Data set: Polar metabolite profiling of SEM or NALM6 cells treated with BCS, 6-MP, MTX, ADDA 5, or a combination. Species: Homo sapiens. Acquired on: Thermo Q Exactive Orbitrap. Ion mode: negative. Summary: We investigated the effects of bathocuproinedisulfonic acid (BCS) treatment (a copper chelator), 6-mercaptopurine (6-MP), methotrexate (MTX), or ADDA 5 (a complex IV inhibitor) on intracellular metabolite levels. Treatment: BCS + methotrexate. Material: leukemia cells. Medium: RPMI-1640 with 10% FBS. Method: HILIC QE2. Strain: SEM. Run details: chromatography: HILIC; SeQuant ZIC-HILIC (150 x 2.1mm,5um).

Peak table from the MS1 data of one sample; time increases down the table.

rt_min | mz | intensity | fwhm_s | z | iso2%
3.27 | 145.016 | 1.5e5 | 13 | - | -
3.27 | 251.026 | 1.5e5 | 15 | - | -
3.29 | 369.094 | 2.0e5 | 38 | - | -
3.32 | 287.997 | 1.0e6 | 23 | - | -
3.32 | 175.052 | 5.6e5 | 35 | - | -
3.32 | 212.057 | 4.3e5 | 41 | - | -
3.32 | 223.073 | 4.3e5 | 20 | - | -
3.32 | 183.984 | 3.7e5 | 23 | - | -
3.32 | 131.063 | 2.6e5 | 28 | - | -
3.32 | 292.974 | 2.2e5 | 16 | - | -
3.32 | 88.004 | 1.9e5 | 29 | - | -
3.32 | 468.018 | 1.6e5 | 28 | - | -
3.32 | 321.975 | 1.6e5 | 15 | - | -
3.32 | 207.042 | 1.5e5 | 23 | - | -
3.32 | 233.057 | 1.5e5 | 6 | - | -
3.34 | 182.047 | 4.4e5 | 58 | - | -
3.34 | 223.986 | 2.8e5 | 6 | - | -
3.34 | 119.063 | 2.3e5 | 22 | - | -
3.34 | 195.004 | 2.2e5 | 15 | - | -
3.34 | 437.012 | 2.2e5 | 16 | - | -
3.34 | 106.997 | 2.1e5 | 26 | - | -
3.34 | 458.876 | 2.0e5 | 28 | - | -
3.34 | 244.007 | 2.0e5 | 18 | - | -
3.34 | 182.977 | 1.9e5 | 17 | - | -
3.34 | 235.122 | 1.7e5 | 48 | - | -
3.34 | 171.031 | 1.6e5 | 12 | - | -
3.36 | 322.980 | 1.4e6 | 42 | - | -
3.37 | 380.984 | 2.1e5 | 17 | - | -
3.37 | 156.014 | 1.9e5 | 45 | - | -
3.37 | 95.980 | 1.8e5 | 42 | - | -
3.37 | 341.063 | 1.8e5 | 13 | - | -
3.37 | 253.083 | 1.8e5 | 26 | - | -
3.37 | 138.057 | 1.5e5 | 13 | - | -
3.37 | 183.031 | 1.5e5 | 12 | - | -
3.39 | 383.976 | 2.3e5 | 26 | - | -
3.39 | 135.031 | 1.7e6 | 6 | - | -
3.39 | 441.079 | 6.1e5 | 31 | - | -
3.39 | 154.052 | 3.4e5 | 44 | - | -
3.39 | 257.031 | 2.4e5 | 16 | - | -
3.39 | 167.000 | 2.1e5 | 15 | - | -
3.41 | 341.099 | 3.4e5 | 34 | - | -
3.42 | 379.992 | 6.9e5 | 25 | - | -
3.42 | 260.923 | 6.8e5 | 26 | - | -
3.42 | 371.110 | 4.3e5 | 35 | 1 | -
3.42 | 154.967 | 3.9e5 | 10 | - | -
3.42 | 168.068 | 3.2e5 | 28 | - | -
3.42 | 212.974 | 3.1e5 | 17 | - | -
3.42 | 184.970 | 3.0e5 | 7 | - | -
3.42 | 458.943 | 2.0e5 | 19 | - | -
3.42 | 289.001 | 1.9e5 | 7 | - | -
3.42 | 165.994 | 1.8e5 | 56 | - | -
3.42 | 125.998 | 1.6e5 | 6 | - | -
3.42 | 441.062 | 1.5e5 | 25 | - | -
3.44 | 89.024 | 1.3e6 | 15 | - | -
3.44 | 383.966 | 1.2e6 | 27 | - | -
3.44 | 117.021 | 9.3e5 | 15 | - | -
3.44 | 161.010 | 6.6e5 | 10 | - | -
3.44 | 396.999 | 6.5e5 | 23 | 1 | -
3.44 | 413.959 | 4.8e5 | 16 | - | -
3.44 | 291.983 | 4.6e5 | 20 | - | -
3.44 | 87.045 | 3.9e5 | 22 | - | -
3.44 | 140.000 | 3.4e5 | 17 | - | -
3.44 | 106.997 | 3.3e5 | 7 | - | -
3.44 | 140.013 | 2.9e5 | 10 | - | -
3.44 | 436.046 | 1.7e5 | 3 | - | -
3.44 | 221.057 | 1.7e5 | 20 | - | -
3.44 | 172.015 | 1.7e5 | 7 | - | -
3.46 | 382.974 | 2.1e6 | 29 | - | -
3.46 | 152.000 | 1.6e6 | 17 | - | -
3.46 | 186.005 | 7.3e5 | 17 | - | -
3.46 | 426.702 | 2.9e5 | 6 | - | -
3.46 | 213.079 | 2.5e5 | 56 | - | -
3.46 | 145.016 | 2.2e5 | 9 | - | -
3.46 | 190.027 | 2.2e5 | 12 | - | -
3.46 | 231.051 | 2.2e5 | 13 | - | -
3.46 | 171.989 | 2.1e5 | 6 | - | -
3.46 | 165.021 | 2.1e5 | 45 | - | -
3.46 | 134.008 | 2.0e5 | 6 | - | -
3.46 | 101.061 | 1.6e5 | 6 | - | -
3.46 | 229.036 | 1.6e5 | 6 | - | -
3.49 | 462.900 | 3.9e5 | 29 | - | -
3.49 | 886.858 | 3.5e5 | 19 | 1 | -
3.49 | 430.940 | 3.5e5 | 10 | - | -
3.49 | 847.596 | 2.8e5 | 10 | - | -
3.49 | 286.057 | 2.6e5 | 17 | - | -
3.49 | 113.026 | 2.3e5 | 45 | - | -
3.49 | 314.052 | 1.9e5 | 4 | - | -
3.49 | 384.969 | 1.8e5 | 23 | - | -
3.49 | 520.013 | 1.7e5 | 6 | - | -
3.49 | 184.895 | 1.6e5 | 7 | - | -
3.49 | 426.890 | 1.5e5 | 9 | - | -
3.51 | 370.036 | 4.8e5 | 28 | - | -
3.51 | 552.935 | 3.5e5 | 14 | 1 | -
3.51 | 154.016 | 1.1e6 | 39 | - | -
3.51 | 94.996 | 6.5e5 | 12 | - | -
3.51 | 276.980 | 5.7e5 | 22 | - | -
3.51 | 85.029 | 5.5e5 | 38 | - | -
3.51 | 265.083 | 2.5e5 | 10 | - | -
3.51 | 322.989 | 2.2e5 | 14 | - | -
3.51 | 185.028 | 2.1e5 | 12 | - | -
3.51 | 367.079 | 1.5e5 | 4 | - | -
3.53 | 448.920 | 2.4e5 | 21 | - | -
3.54 | 367.971 | 2.2e6 | 32 | - | -
3.54 | 216.934 | 6.2e5 | 26 | - | -
3.54 | 876.868 | 4.5e5 | 14 | 1 | -
3.54 | 143.968 | 3.3e5 | 16 | - | -
3.54 | 205.160 | 2.1e5 | 9 | - | -
3.54 | 122.046 | 2.0e5 | 6 | - | -
3.54 | 409.083 | 1.9e5 | 29 | - | -
3.54 | 137.980 | 1.8e5 | 6 | - | -
3.56 | 109.042 | 1.4e6 | 23 | - | -
3.56 | 168.967 | 9.7e5 | 35 | - | -
3.56 | 192.043 | 5.3e5 | 17 | - | -
3.56 | 856.884 | 5.2e5 | 14 | - | -
3.56 | 184.970 | 4.5e5 | 12 | - | -
3.56 | 166.052 | 3.7e5 | 16 | - | -
3.56 | 140.973 | 3.6e5 | 14 | - | -
3.56 | 120.011 | 3.6e5 | 25 | - | -
3.56 | 152.997 | 3.2e5 | 9 | - | -
3.56 | 427.165 | 3.1e5 | 8 | - | -
3.58 | 427.916 | 1.6e5 | 14 | - | -
3.59 | 854.886 | 1.2e6 | 25 | - | -
3.59 | 177.998 | 3.7e5 | 35 | - | -
3.59 | 309.073 | 3.2e5 | 23 | - | -
3.59 | 165.998 | 2.6e5 | 6 | - | -
3.59 | 404.930 | 2.4e5 | 19 | - | -
3.59 | 262.962 | 2.3e5 | 13 | - | -
3.59 | 153.960 | 2.2e5 | 23 | - | -
3.59 | 119.063 | 2.2e5 | 13 | - | -
3.59 | 792.544 | 1.9e5 | 6 | - | -
3.59 | 238.055 | 1.6e5 | 7 | - | -
3.60 | 321.985 | 1.4e6 | 39 | - | -
3.60 | 427.910 | 1.8e5 | 16 | - | -
3.61 | 268.046 | 9.4e5 | 20 | - | -
3.61 | 83.014 | 6.6e5 | 16 | - | -
3.61 | 92.014 | 6.5e5 | 17 | - | -
3.61 | 380.056 | 4.7e5 | 40 | - | -
3.61 | 127.977 | 3.9e5 | 10 | - | -
3.61 | 235.073 | 3.2e5 | 6 | - | -
3.61 | 230.067 | 2.3e5 | 22 | - | -
3.61 | 301.995 | 2.0e5 | 22 | - | -
3.61 | 244.046 | 1.5e5 | 4 | - | -
3.61 | 235.122 | 1.5e5 | 12 | - | -
3.63 | 73.029 | 1.5e6 | 14 | - | -
3.63 | 111.058 | 1.0e6 | 16 | - | -
3.63 | 855.890 | 6.6e5 | 12 | - | -
3.63 | 184.953 | 5.6e5 | 13 | - | -
3.63 | 282.008 | 3.1e5 | 6 | - | -
3.63 | 96.999 | 3.0e5 | 7 | - | -
3.63 | 254.031 | 2.4e5 | 20 | - | -
3.63 | 337.980 | 2.2e5 | 28 | - | -
3.63 | 183.972 | 2.0e5 | 6 | - | -
3.63 | 88.004 | 1.7e5 | 14 | - | -
3.66 | 426.968 | 1.1e6 | 29 | - | -
3.66 | 87.009 | 9.2e5 | 23 | - | -
3.66 | 414.937 | 6.0e5 | 10 | - | -
3.66 | 258.977 | 6.0e5 | 6 | - | -
3.66 | 844.896 | 5.1e5 | 6 | - | -
3.66 | 76.970 | 4.7e5 | 67 | - | -
3.66 | 521.966 | 4.7e5 | 12 | - | -
3.66 | 368.975 | 3.8e5 | 26 | - | -
3.66 | 157.963 | 3.0e5 | 19 | - | -
3.66 | 151.995 | 2.7e5 | 7 | - | -
3.66 | 402.968 | 2.4e5 | 6 | - | -
3.66 | 269.030 | 1.5e5 | 10 | - | -
3.68 | 153.989 | 7.8e5 | 6 | - | -
3.68 | 141.021 | 7.0e5 | 29 | - | -
3.68 | 183.042 | 7.0e5 | 23 | - | -
3.68 | 71.014 | 6.8e5 | 29 | - | -
3.68 | 522.959 | 3.2e5 | 10 | - | -
3.68 | 124.013 | 3.1e5 | 13 | - | -
3.68 | 184.895 | 3.1e5 | 12 | - | -
3.68 | 169.015 | 3.0e5 | 14 | - | -
3.68 | 75.009 | 3.0e5 | 6 | - | -
3.68 | 274.057 | 2.7e5 | 6 | - | -
3.68 | 240.997 | 2.6e5 | 23 | - | -
3.68 | 340.963 | 2.4e5 | 20 | - | -
3.68 | 306.844 | 2.3e5 | 3 | - | -
3.68 | 169.009 | 2.1e5 | 6 | - | -
3.68 | 274.954 | 1.8e5 | 6 | - | -
3.70 | 259.970 | 2.5e5 | 6 | - | -
3.71 | 520.964 | 2.1e6 | 14 | - | -
3.71 | 426.962 | 9.8e5 | 26 | - | -
3.71 | 106.997 | 8.9e5 | 10 | - | -
3.71 | 230.947 | 8.6e5 | 27 | - | -
3.71 | 136.995 | 8.1e5 | 74 | - | -
3.71 | 169.063 | 7.7e5 | 10 | - | -
3.71 | 93.046 | 7.7e5 | 16 | - | -
3.71 | 113.962 | 7.2e5 | 25 | - | -
3.71 | 115.005 | 5.9e5 | 19 | - | -
3.71 | 199.949 | 5.6e5 | 7 | - | -
3.71 | 127.005 | 5.2e5 | 13 | - | -
3.71 | 323.983 | 4.9e5 | 4 | - | -
3.71 | 341.957 | 4.0e5 | 16 | - | -
3.71 | 95.014 | 3.1e5 | 10 | - | -
3.71 | 258.062 | 2.5e5 | 17 | - | -
3.71 | 292.947 | 2.1e5 | 9 | - | -
3.72 | 430.928 | 1.0e6 | 34 | 1 | -
3.73 | 183.078 | 1.0e6 | 36 | - | -
3.73 | 125.998 | 6.5e5 | 6 | - | -
